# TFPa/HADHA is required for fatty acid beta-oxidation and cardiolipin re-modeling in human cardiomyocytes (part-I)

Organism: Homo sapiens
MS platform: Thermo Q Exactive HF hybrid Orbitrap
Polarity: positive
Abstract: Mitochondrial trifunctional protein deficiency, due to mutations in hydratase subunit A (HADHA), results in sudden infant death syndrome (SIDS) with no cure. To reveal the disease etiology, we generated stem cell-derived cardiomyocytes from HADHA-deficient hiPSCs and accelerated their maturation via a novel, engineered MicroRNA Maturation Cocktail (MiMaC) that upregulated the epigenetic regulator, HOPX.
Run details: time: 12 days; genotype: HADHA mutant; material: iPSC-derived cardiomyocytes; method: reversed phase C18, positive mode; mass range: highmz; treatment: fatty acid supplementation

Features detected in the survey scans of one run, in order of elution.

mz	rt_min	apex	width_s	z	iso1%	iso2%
1529.6075	6.21	1.7e5	4	1	98	-
1514.6110	6.21	1.6e5	4	-	-	-
1511.6230	6.21	1.4e5	3	1	80	-
1450.0926	6.21	1.2e5	4	-	-	-
1503.6216	6.21	8.1e4	3	-	-	-
1867.4036	6.21	4.1e4	3	-	-	-
1522.6175	6.22	2.2e5	5	1	112	43
1918.4139	6.22	1.9e5	6	-	-	-
1873.4146	6.22	1.1e5	3	1	124	66
1484.1189	6.22	8.5e4	3	-	-	-
1493.3049	6.23	2.8e5	4	-	-	-
1501.3573	6.23	2.1e5	4	-	-	-
1422.0593	6.23	6.7e4	3	1	126	-
1904.9056	6.24	3.2e5	5	1	83	89
1912.9082	6.24	2.4e5	6	1	88	89
1597.2270	6.24	1.3e5	5	-	-	-
1489.1428	6.24	1.1e5	2	-	-	-
1528.6170	6.24	1.0e5	4	-	-	-
1491.1312	6.24	6.4e4	3	-	-	-
1577.2531	6.24	3.2e5	2	1	104	-
1902.4050	6.24	3.1e5	4	-	-	-
1901.9127	6.24	3.0e5	5	-	-	-
1908.4048	6.24	2.7e5	5	2	146	-
1585.2661	6.24	2.6e5	4	-	-	-
1906.4108	6.24	2.5e5	5	-	-	-
1538.1432	6.24	2.3e5	3	-	-	-
1912.4070	6.24	2.3e5	6	1	96	95
1609.1981	6.24	1.0e5	3	-	-	-
1481.1158	6.24	5.3e4	3	-	-	-
1921.9126	6.25	1.8e5	3	1	70	82
1919.4106	6.25	1.6e5	6	1	106	108
1531.6221	6.25	1.5e5	3	1	110	71
1563.1125	6.25	7.2e4	4	-	-	-
1576.1655	6.26	5.7e5	5	1	74	-
1915.9050	6.26	2.1e5	3	1	99	95
1535.6297	6.26	1.7e5	2	1	78	49
1617.1930	6.26	1.5e5	4	-	-	-
1943.4319	6.26	1.2e5	5	1	97	66
1580.2360	6.26	1.1e5	3	-	-	-
1611.2665	6.26	8.9e4	3	-	-	-
